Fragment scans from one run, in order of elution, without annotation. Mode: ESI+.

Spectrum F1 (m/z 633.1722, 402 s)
-----
110.0693 | 3
136.0614 | 91
137.0649 | 5
265.0807 | 3
268.1060 | 100
269.1066 | 10
272.0685 | 3
353.1495 | 3
390.2280 | 3
398.1613 | 3
412.2325 | 3
483.2501 | 4
487.4901 | 3
491.9847 | 4
550.2153 | 3
568.0804 | 3
595.2537 | 3
598.2686 | 3
-----

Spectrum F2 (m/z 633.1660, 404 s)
-----
112.0513 | 3
133.0630 | 2
136.0623 | 69
137.0681 | 4
180.0612 | 2
228.1309 | 2
260.0995 | 3
268.1042 | 100
269.1117 | 12
384.1730 | 2
401.2323 | 2
435.1707 | 2
484.4618 | 3
509.0038 | 2
528.5577 | 2
541.4839 | 2
581.2330 | 2
631.6124 | 2
-----

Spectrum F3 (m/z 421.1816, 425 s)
-----
114.0524 | 10
132.0789 | 10
142.0494 | 14
165.1030 | 26
174.0934 | 17
192.1061 | 14
196.0982 | 13
212.1269 | 14
213.1253 | 35
259.1289 | 11
291.1344 | 38
293.1460 | 12
305.1472 | 40
337.1374 | 100
338.1457 | 29
338.2110 | 12
339.1527 | 25
349.1335 | 14
-----

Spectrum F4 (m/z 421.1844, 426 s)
-----
155.0818 | 15
162.0902 | 11
164.1091 | 13
165.1003 | 17
195.1114 | 16
196.0970 | 12
213.1252 | 33
230.1392 | 13
259.1265 | 12
291.1342 | 36
292.1299 | 14
293.1516 | 15
303.1344 | 10
305.1506 | 29
337.1403 | 100
338.1474 | 27
339.1551 | 14
367.1547 | 12
-----

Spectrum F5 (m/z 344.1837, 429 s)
-----
111.0427 | 9
122.0440 | 7
148.0676 | 10
152.0560 | 100
156.1102 | 8
177.0820 | 11
179.0415 | 7
198.1297 | 11
202.0020 | 8
229.1203 | 10
243.0976 | 10
244.1310 | 13
248.9735 | 7
265.0669 | 9
288.1974 | 8
305.1685 | 9
317.0626 | 7
327.0229 | 8
-----

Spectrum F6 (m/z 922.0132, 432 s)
-----
128.0714 | 5
142.9334 | 5
155.0787 | 14
225.0855 | 6
258.1052 | 6
325.1053 | 5
354.1267 | 5
450.0260 | 5
474.1546 | 6
513.9461 | 6
516.9172 | 5
572.2131 | 6
634.8879 | 6
762.3864 | 8
793.0606 | 8
817.6935 | 6
902.9171 | 6
922.0098 | 100
-----

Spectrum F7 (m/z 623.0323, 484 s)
-----
287.9460 | 4
289.9431 | 8
290.9278 | 4
291.9379 | 5
331.9529 | 12
333.9504 | 4
351.9608 | 8
393.9713 | 23
413.9767 | 15
415.9721 | 13
455.9883 | 20
457.9826 | 6
475.9946 | 18
477.9885 | 34
540.0057 | 91
541.0069 | 12
558.0167 | 33
623.0308 | 100
-----

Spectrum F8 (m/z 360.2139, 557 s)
-----
98.0630 | 12
136.0651 | 17
139.0486 | 9
148.0612 | 14
151.0754 | 11
152.0563 | 10
167.0438 | 15
181.0986 | 9
183.1500 | 9
184.0978 | 15
201.1219 | 100
209.0555 | 17
214.0773 | 8
215.1396 | 10
227.0636 | 9
231.0694 | 11
244.1212 | 9
249.0874 | 40
-----

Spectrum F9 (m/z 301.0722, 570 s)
-----
110.0466 | 7
113.0566 | 3
126.0896 | 4
130.0524 | 4
136.0922 | 3
139.0725 | 100
140.0732 | 11
149.0668 | 5
151.0725 | 28
153.0908 | 28
158.0598 | 4
196.0495 | 3
196.1250 | 4
212.0952 | 5
213.1526 | 5
214.0938 | 4
233.1759 | 4
299.2174 | 7
-----

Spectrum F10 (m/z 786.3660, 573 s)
-----
169.0949 | 4
213.0867 | 65
214.0894 | 6
229.1545 | 100
230.1581 | 14
247.1091 | 4
256.1270 | 4
284.1241 | 36
285.1285 | 6
300.1927 | 6
372.1542 | 3
487.1840 | 30
488.1841 | 9
512.2705 | 14
513.2703 | 6
530.2217 | 4
558.2162 | 14
559.2227 | 6
-----

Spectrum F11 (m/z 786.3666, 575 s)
-----
136.0596 | 3
185.0929 | 4
213.0867 | 46
214.0880 | 4
229.1546 | 100
230.1577 | 12
247.1093 | 5
284.1226 | 27
300.1930 | 5
301.1937 | 3
348.0723 | 6
487.1816 | 20
488.1802 | 6
512.2705 | 13
513.2761 | 4
530.2193 | 4
558.2197 | 8
559.2195 | 5
-----

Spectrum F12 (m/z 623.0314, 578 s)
-----
289.9403 | 5
290.9286 | 4
311.9466 | 4
331.9572 | 8
351.9601 | 7
353.9580 | 4
393.9704 | 18
413.9784 | 12
415.9722 | 8
455.9861 | 16
457.9861 | 6
475.9944 | 18
477.9899 | 32
540.0054 | 83
541.0067 | 10
558.0173 | 26
559.0217 | 4
623.0308 | 100
-----

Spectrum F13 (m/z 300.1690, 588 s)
-----
97.0438 | 8
100.0361 | 8
109.0661 | 7
110.0630 | 8
114.0889 | 8
120.0113 | 7
130.0661 | 100
140.0703 | 10
141.0656 | 10
157.1034 | 7
167.0370 | 7
188.1469 | 10
190.0562 | 7
198.0875 | 7
219.1469 | 7
239.1178 | 11
256.1263 | 7
261.1600 | 21
-----

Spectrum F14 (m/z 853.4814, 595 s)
-----
183.1491 | 100
211.1448 | 23
231.1709 | 19
266.1133 | 35
324.2291 | 14
385.1880 | 82
386.1968 | 15
413.1783 | 84
414.1831 | 20
441.3052 | 38
482.2440 | 13
483.2334 | 11
510.2371 | 43
595.3254 | 55
596.3239 | 14
623.3179 | 70
624.3178 | 11
736.4127 | 30
-----

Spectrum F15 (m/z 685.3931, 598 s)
-----
159.0870 | 4
211.1124 | 5
245.1305 | 6
247.1122 | 5
308.1544 | 6
313.1147 | 10
327.1244 | 5
348.0705 | 10
360.1481 | 5
360.1931 | 8
510.2580 | 4
520.2426 | 5
572.3015 | 31
573.3052 | 9
622.0243 | 5
683.2451 | 5
683.3593 | 5
685.3882 | 100
-----

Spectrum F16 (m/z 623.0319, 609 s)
-----
289.9440 | 6
290.9289 | 6
331.9507 | 11
333.9502 | 5
351.9601 | 7
352.9461 | 6
393.9710 | 24
413.9781 | 15
415.9715 | 13
455.9865 | 23
457.9831 | 7
475.9931 | 26
477.9880 | 39
540.0054 | 100
541.0084 | 12
558.0151 | 32
559.0231 | 6
623.0317 | 100
-----

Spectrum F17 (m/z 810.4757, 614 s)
-----
136.0640 | 8
162.0748 | 11
183.1489 | 52
211.1566 | 9
229.1547 | 100
230.1579 | 14
244.1249 | 10
254.0976 | 9
344.1888 | 9
372.1859 | 9
439.2975 | 10
441.2390 | 19
469.2499 | 24
470.2519 | 11
477.2264 | 10
493.2644 | 8
552.3649 | 8
582.3419 | 10
-----

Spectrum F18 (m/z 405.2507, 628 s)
-----
115.0760 | 15
116.0772 | 15
120.0864 | 8
132.0997 | 7
155.0209 | 15
171.0148 | 11
174.0376 | 7
192.1409 | 13
196.1279 | 8
197.0958 | 8
199.0048 | 8
214.1210 | 100
215.1293 | 20
251.1560 | 9
272.1598 | 8
385.0879 | 10
403.2214 | 7
403.2581 | 11
-----

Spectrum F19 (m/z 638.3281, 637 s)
-----
122.0585 | 14
152.0679 | 17
170.0754 | 8
188.0925 | 100
189.0932 | 10
206.0976 | 11
220.0372 | 9
433.2312 | 8
482.2516 | 11
554.2823 | 82
555.2892 | 18
556.2833 | 10
566.2936 | 10
584.3036 | 11
585.3160 | 9
593.2517 | 8
602.3065 | 11
638.3326 | 14
-----

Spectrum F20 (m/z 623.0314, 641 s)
-----
125.9905 | 6
287.9473 | 8
289.9442 | 7
290.9307 | 7
331.9539 | 13
333.9442 | 5
351.9591 | 10
353.9525 | 6
393.9724 | 23
413.9753 | 16
415.9718 | 15
455.9880 | 19
475.9919 | 23
477.9897 | 35
540.0062 | 90
541.0052 | 9
558.0181 | 31
623.0317 | 100
-----

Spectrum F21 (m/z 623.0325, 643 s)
-----
269.9382 | 6
287.9464 | 5
289.9429 | 11
331.9555 | 14
351.9595 | 9
353.9506 | 6
373.9645 | 6
393.9682 | 31
413.9765 | 21
415.9727 | 14
455.9861 | 20
457.9803 | 8
475.9932 | 27
477.9890 | 47
540.0042 | 100
541.0067 | 16
558.0149 | 38
623.0314 | 98
-----

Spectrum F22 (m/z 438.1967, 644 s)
-----
120.0852 | 47
138.9553 | 28
139.0754 | 27
140.0751 | 43
154.0500 | 28
166.0576 | 40
166.1253 | 32
168.1360 | 30
178.0653 | 34
244.0847 | 29
267.0776 | 30
292.0797 | 28
294.1857 | 25
295.1491 | 26
308.1952 | 29
377.1930 | 36
419.0786 | 34
438.1957 | 100
-----

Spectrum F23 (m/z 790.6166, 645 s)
-----
109.1009 | 8
121.1043 | 9
123.1198 | 7
135.1167 | 9
149.1333 | 10
150.0552 | 100
189.1631 | 7
190.0832 | 11
205.1925 | 9
232.1373 | 6
314.2141 | 6
326.2108 | 7
327.3064 | 6
342.2393 | 7
587.2995 | 17
664.5469 | 7
682.5540 | 48
683.5660 | 21
-----

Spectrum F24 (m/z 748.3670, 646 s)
-----
184.0785 | 2
437.1860 | 5
463.3015 | 9
464.3056 | 3
543.2711 | 100
544.2745 | 28
545.2700 | 4
586.3182 | 15
587.3049 | 4
605.5523 | 4
651.2547 | 3
659.2637 | 4
694.3308 | 2
712.3364 | 10
713.3633 | 2
714.3527 | 2
730.3566 | 4
748.3715 | 31
-----

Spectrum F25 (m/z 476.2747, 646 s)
-----
120.0803 | 7
121.0657 | 68
122.0661 | 10
147.0849 | 12
164.0815 | 7
165.0912 | 43
169.0287 | 7
184.1043 | 7
209.1152 | 38
245.0820 | 8
247.2031 | 18
291.2305 | 7
307.0916 | 100
308.0989 | 26
432.2028 | 17
433.2401 | 8
434.2062 | 7
476.2781 | 11
-----

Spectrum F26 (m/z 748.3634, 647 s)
-----
401.2730 | 2
437.1935 | 3
463.2997 | 5
464.3170 | 4
543.2703 | 100
544.2731 | 25
545.2738 | 5
586.3109 | 12
587.3132 | 4
588.3266 | 3
605.5462 | 3
628.3179 | 3
664.3250 | 4
712.3455 | 5
713.3397 | 7
714.3556 | 3
730.3418 | 3
748.3589 | 27
-----

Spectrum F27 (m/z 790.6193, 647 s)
-----
140.0627 | 10
150.0558 | 86
151.0585 | 11
177.1663 | 11
190.0838 | 16
191.1822 | 16
205.1933 | 9
286.1814 | 13
342.2361 | 8
446.3447 | 9
587.2911 | 100
588.3039 | 33
630.3387 | 24
631.3369 | 19
664.5386 | 9
682.5533 | 20
683.5721 | 11
756.3699 | 15
-----

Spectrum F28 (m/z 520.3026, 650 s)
-----
121.0645 | 40
124.9985 | 30
147.0827 | 7
165.0918 | 37
169.0265 | 23
187.0353 | 5
209.1134 | 7
213.0565 | 5
231.0603 | 8
247.2062 | 11
248.2090 | 5
257.0748 | 12
291.2339 | 12
351.1194 | 100
352.1253 | 14
477.2634 | 28
478.2613 | 6
520.2996 | 18
-----

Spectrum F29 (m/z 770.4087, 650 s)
-----
122.0588 | 13
140.0714 | 12
152.0682 | 12
188.0930 | 41
206.1050 | 16
437.1957 | 27
439.1782 | 13
565.3054 | 15
686.3617 | 100
687.3660 | 20
688.3801 | 8
716.3649 | 9
716.3896 | 10
734.3820 | 11
753.3996 | 7
767.3351 | 7
768.3533 | 13
770.4133 | 23
-----

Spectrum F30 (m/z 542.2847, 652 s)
-----
119.0453 | 3
138.0578 | 3
146.9818 | 3
170.0640 | 4
180.1471 | 3
211.1406 | 4
226.0385 | 3
230.0554 | 3
357.2325 | 4
401.3288 | 3
419.2765 | 48
420.2758 | 6
482.2206 | 3
499.2431 | 100
500.2536 | 24
501.2546 | 4
540.1962 | 3
542.2880 | 25
-----

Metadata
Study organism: Colostethus panamansis
Mass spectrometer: maXis
Sample: medium: R2A broth; extract: ethyl acetate; setting: dorsal skin
Dataset: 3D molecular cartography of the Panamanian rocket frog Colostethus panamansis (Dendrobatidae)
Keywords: Colostethus panamansis, 3D molecular cartography, skin-associated bacteria
Accession: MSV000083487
